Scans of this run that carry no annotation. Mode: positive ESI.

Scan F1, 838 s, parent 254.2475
MZ:
212.235,83.082,158.012,140.021,206.131,134.067,166.063,184.884,213.244,154.120
height:
100.0,55.9,39.3,33.3,32.1,28.6,28.6,26.2,26.2,22.6

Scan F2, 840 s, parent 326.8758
MZ:
90.975,158.963,190.901,281.904,258.885,284.812,284.909,235.901,287.228,208.907
height:
100.0,83.1,19.3,11.0,8.9,8.5,7.7,6.7,6.7,5.7

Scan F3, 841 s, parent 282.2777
MZ:
282.275,216.923,240.966,97.099,280.260,228.898,80.949,157.029,129.063,242.990
height:
100.0,22.4,14.2,9.7,9.5,8.2,7.6,7.4,6.3,6.3

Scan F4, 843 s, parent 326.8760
MZ:
158.964,90.975,190.908,325.330,216.925,228.891,160.002,271.102,325.188,186.227
height:
100.0,85.4,12.0,11.7,9.1,8.7,7.8,7.6,7.5,5.1

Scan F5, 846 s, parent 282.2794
MZ:
240.270,216.920,80.946,258.947,180.147,212.977,233.900,266.125,90.974,180.919
height:
100.0,78.9,39.5,38.2,35.5,27.6,25.0,23.7,21.1,18.4

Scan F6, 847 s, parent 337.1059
MZ:
337.107,80.947,269.005,82.946,246.055,97.103,90.976,184.885,123.117,262.139
height:
100.0,14.7,13.5,11.3,11.3,10.7,10.0,9.7,9.1,7.5

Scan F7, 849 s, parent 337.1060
MZ:
337.105,82.946,294.939,124.087,229.180,313.687,334.976,253.098,335.213,335.304
height:
100.0,12.9,9.4,9.0,8.6,8.6,8.2,7.8,7.8,7.5

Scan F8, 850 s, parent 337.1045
MZ:
337.104,190.900,137.004,254.977,165.163,316.993,223.080,204.172,225.034,235.101
height:
100.0,13.9,9.7,9.7,9.4,9.4,7.6,6.9,6.9,6.9

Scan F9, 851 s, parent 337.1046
MZ:
337.104,335.199,334.944,268.146,208.889,321.229,163.068,254.980,312.222,203.999
height:
100.0,10.5,8.9,8.3,7.4,7.4,5.5,5.5,4.6,4.0

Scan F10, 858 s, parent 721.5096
MZ:
685.435,721.504,686.436,663.447,685.338,226.949,719.465,383.155,575.503,495.267
height:
100.0,38.1,17.8,10.6,6.2,5.7,5.4,5.1,5.0,4.4

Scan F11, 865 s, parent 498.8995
MZ:
226.951,158.965,362.922,90.976,430.914,125.982,294.934,330.981,216.929,284.817
height:
100.0,40.2,23.1,18.5,11.9,8.6,7.9,7.7,7.5,6.8

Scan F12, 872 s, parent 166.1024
MZ:
166.100,124.086,125.079,149.082,122.067,139.095,162.135,148.083,126.076,137.106
height:
100.0,29.2,17.8,12.1,9.3,8.3,7.5,6.5,6.0,5.0

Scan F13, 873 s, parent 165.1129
MZ:
165.115,148.087,125.080,124.077,123.090,149.084,147.090,150.095
height:
100.0,31.2,18.5,13.4,12.6,12.1,10.5,8.9

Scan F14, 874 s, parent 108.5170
MZ:
98.948
height:
100.0

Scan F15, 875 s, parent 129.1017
MZ:
129.102,87.090
height:
100.0,26.0

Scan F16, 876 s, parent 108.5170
MZ:
93.051
height:
100.0

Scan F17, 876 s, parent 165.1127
MZ:
165.111,125.083,148.085,124.086,147.091,83.064,125.115,123.093,97.065,126.085
height:
100.0,38.0,24.8,23.7,21.5,10.5,8.0,6.9,6.6,6.6

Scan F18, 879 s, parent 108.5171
MZ:
98.013,87.005,97.008,106.014,88.003,93.011,89.010,96.006,86.003,95.018
height:
100.0,32.7,30.2,26.2,17.5,14.9,11.0,10.4,7.3,6.5

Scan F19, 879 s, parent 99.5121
MZ:
97.010,88.004,98.007,89.004,79.000,94.131,96.978,96.005
height:
100.0,42.9,20.8,5.6,5.3,3.7,2.7,2.2

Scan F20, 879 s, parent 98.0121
MZ:
88.004,98.011,96.010,85.998,74.931,92.947,90.945
height:
100.0,27.9,12.0,11.7,7.8,7.8,6.7

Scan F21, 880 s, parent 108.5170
MZ:
98.014,96.008,87.005,106.013,97.009,95.032,86.949,98.954,104.011,98.877
height:
100.0,43.8,42.4,15.6,13.6,11.3,6.6,5.4,4.9,4.7

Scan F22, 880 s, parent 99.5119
MZ:
97.009,88.005,98.009,96.009,78.999,87.004,88.999,90.945,96.985
height:
100.0,41.2,11.5,6.7,3.8,3.0,2.9,2.8,2.1

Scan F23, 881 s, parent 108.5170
MZ:
96.009,87.003,98.013,105.011,95.011,95.030,77.997,96.999,82.868,86.005
height:
100.0,73.7,71.7,24.5,15.3,14.3,10.5,9.9,9.4,8.7

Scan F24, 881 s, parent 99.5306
MZ:
97.010,88.004,98.006,87.003,96.010,90.946,91.009,78.000,90.012,92.946
height:
100.0,29.3,17.6,10.3,9.6,9.2,3.1,2.9,2.9,2.2

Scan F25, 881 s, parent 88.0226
MZ:
86.007,86.488,83.520,88.022
height:
100.0,43.7,42.3,38.0

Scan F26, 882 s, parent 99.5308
MZ:
97.009,96.009,87.003,97.029,88.004,90.946,98.009,88.024,79.015,77.998
height:
100.0,61.2,61.0,32.5,25.2,19.6,13.8,9.9,7.5,4.6

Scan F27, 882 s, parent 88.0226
MZ:
86.009,77.998
height:
100.0,36.2

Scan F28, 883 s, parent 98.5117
MZ:
96.009,87.003,97.009,95.008,77.998,88.021,90.952,89.011,88.952,86.963
height:
100.0,91.7,25.4,8.0,6.2,5.4,4.6,3.8,3.0,2.9

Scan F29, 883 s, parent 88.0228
MZ:
86.006,77.998
height:
100.0,27.3

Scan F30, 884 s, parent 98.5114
MZ:
96.009,87.004,77.999,97.007,90.949,94.089
height:
100.0,67.0,5.9,4.2,3.0,2.3

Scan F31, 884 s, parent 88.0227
MZ:
86.005,77.997,88.020,76.999
height:
100.0,69.2,24.4,12.8

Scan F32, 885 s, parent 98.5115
MZ:
87.004,96.009,95.011,77.998,88.006,97.009,90.948,86.003,95.952
height:
100.0,96.5,6.7,6.4,5.3,4.3,3.5,2.5,2.2

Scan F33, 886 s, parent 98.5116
MZ:
87.004,96.009,77.997,95.011,90.949
height:
100.0,97.7,6.4,3.8,2.8

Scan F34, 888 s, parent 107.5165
MZ:
86.007,95.012,87.004,95.036,77.002,97.000,98.006,99.947,104.013,105.014
height:
100.0,58.3,18.5,17.7,13.8,12.6,12.6,9.8,9.8,9.8

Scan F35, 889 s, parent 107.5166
MZ:
95.011,86.004,95.033,99.928,76.999,83.923,104.014,90.027,96.009,88.954
height:
100.0,80.7,23.4,22.8,22.1,18.6,17.9,17.2,15.2,14.5

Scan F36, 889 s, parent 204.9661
MZ:
192.038,186.956,169.021,114.973,128.951,172.028,199.958,160.017,185.059,115.980
height:
100.0,52.1,49.7,48.5,43.0,43.0,30.3,27.3,27.3,23.0

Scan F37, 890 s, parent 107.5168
MZ:
95.012,86.006,98.014,97.953,96.011,87.006,78.994
height:
100.0,80.9,28.6,27.6,20.6,12.6,9.0

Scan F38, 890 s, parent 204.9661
MZ:
160.018,192.037,178.057,185.059,139.986,186.924,150.017,178.923,182.968,176.017
height:
100.0,96.3,59.3,44.4,40.7,35.2,32.4,31.5,30.6,28.7

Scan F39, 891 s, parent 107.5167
MZ:
95.011,86.009,98.015,87.004,77.001,104.019,98.997,99.011,105.031,85.994
height:
100.0,46.5,33.7,31.7,29.6,16.9,16.5,13.2,10.7,9.5

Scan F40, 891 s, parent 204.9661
MZ:
172.028,192.033,163.034,204.964,185.056,194.983,114.971,194.946,178.056,193.769
height:
100.0,41.9,40.8,30.5,28.1,23.0,20.7,20.7,20.1,20.1

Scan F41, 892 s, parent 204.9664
MZ:
192.038,172.026,160.016,185.056,191.058,163.942,123.125,144.987,183.036,181.852
height:
100.0,84.9,59.9,37.8,30.2,24.4,23.3,23.3,20.3,19.8

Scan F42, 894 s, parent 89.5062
MZ:
87.003,86.006,78.000
height:
100.0,5.1,3.8

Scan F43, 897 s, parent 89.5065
MZ:
87.004,77.998,86.005
height:
100.0,5.7,5.6

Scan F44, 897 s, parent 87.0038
MZ:
87.005,84.957,78.001,75.933
height:
100.0,21.3,13.4,12.0

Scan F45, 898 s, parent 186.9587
MZ:
163.942,114.969,181.950,153.953,128.950,161.969,146.960,136.951,179.953,105.938
height:
100.0,44.4,43.2,34.3,29.2,26.7,25.4,21.3,20.6,19.7

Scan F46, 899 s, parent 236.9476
MZ:
213.922,231.933,169.931,168.923,186.939,170.926,185.926,215.920,201.923,186.921
height:
100.0,41.7,34.7,31.8,22.4,18.1,15.7,14.6,13.1,12.5

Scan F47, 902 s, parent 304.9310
MZ:
263.906,281.918,253.881,264.927,286.918,298.871,282.875,263.863,277.882,284.887
height:
100.0,64.2,43.9,21.1,18.3,18.3,17.9,15.4,14.6,13.4

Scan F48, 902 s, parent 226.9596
MZ:
181.950,186.956,204.965,163.939,91.055,159.974,184.971,187.043,175.034,98.972
height:
100.0,60.7,36.8,34.1,28.2,26.3,21.2,18.3,17.7,15.9

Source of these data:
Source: Citrus sinensis
Acquired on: maXis 4G
Preparation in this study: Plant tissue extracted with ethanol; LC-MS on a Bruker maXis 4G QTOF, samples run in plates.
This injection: strain: Valencia; hlb disease rating: 3; material: Budwood; health: Unclassified; genotype: rootstock: Swingle
Dataset: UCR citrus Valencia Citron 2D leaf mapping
